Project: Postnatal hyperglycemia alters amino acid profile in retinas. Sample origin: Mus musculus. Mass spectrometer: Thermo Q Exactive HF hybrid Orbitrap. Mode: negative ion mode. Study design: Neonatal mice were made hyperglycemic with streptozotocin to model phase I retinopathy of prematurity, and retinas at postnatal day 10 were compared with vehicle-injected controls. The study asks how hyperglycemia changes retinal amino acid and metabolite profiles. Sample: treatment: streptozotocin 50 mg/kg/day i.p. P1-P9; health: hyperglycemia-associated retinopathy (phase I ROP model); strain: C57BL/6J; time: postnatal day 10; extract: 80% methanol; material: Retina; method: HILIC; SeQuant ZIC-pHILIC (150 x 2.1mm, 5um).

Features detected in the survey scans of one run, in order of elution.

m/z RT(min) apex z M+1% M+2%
451.1362 8.21 3.9e4 1 35 -
121.0508 8.21 3.4e4 - - -
159.0666 8.21 3.3e4 - - -
188.9936 8.21 3.1e4 - - -
331.0285 8.21 2.5e4 - - -
299.0074 8.21 2.2e4 - - -
428.1071 8.21 2.1e4 - - -
207.0032 8.21 2.0e4 - - -
446.1679 8.23 1.1e5 1 21 -
265.0567 8.23 8.1e4 - - -
381.0673 8.23 4.4e4 - - -
94.9624 8.23 3.7e4 - - -
350.1090 8.23 2.8e4 - - -
136.0392 8.23 2.5e4 - - -
277.0244 8.26 5.7e4 - - -
91.0388 8.26 3.5e4 - - -
347.0729 8.28 5.7e4 1 12 -
127.0753 8.28 2.5e4 - - -
337.0553 8.28 2.4e4 - - -
149.0444 8.30 4.2e4 - - -
163.0617 8.30 3.8e4 - - -
490.1319 8.30 2.3e4 - - -
159.0665 8.30 1.9e4 - - -
419.1352 8.30 1.8e4 - - -
243.1457 8.33 6.3e4 - - -
468.1498 8.33 3.4e4 - - -
108.9953 8.35 2.9e4 - - -
301.0231 8.35 2.8e4 - - -
194.9390 8.35 2.5e4 - - -
203.8336 8.35 2.0e4 - - -
199.0367 8.35 2.0e4 - - -
242.0111 8.35 1.9e4 - - -
264.0598 8.37 1.2e5 1 9 -
228.9928 8.37 6.0e4 - - -
304.0523 8.37 5.2e4 - - -
150.9921 8.37 3.9e4 - - -
94.9629 8.37 3.4e4 - - -
162.9590 8.37 3.1e4 - - -
485.1637 8.37 2.9e4 - - -
243.0747 8.37 2.6e4 - - -
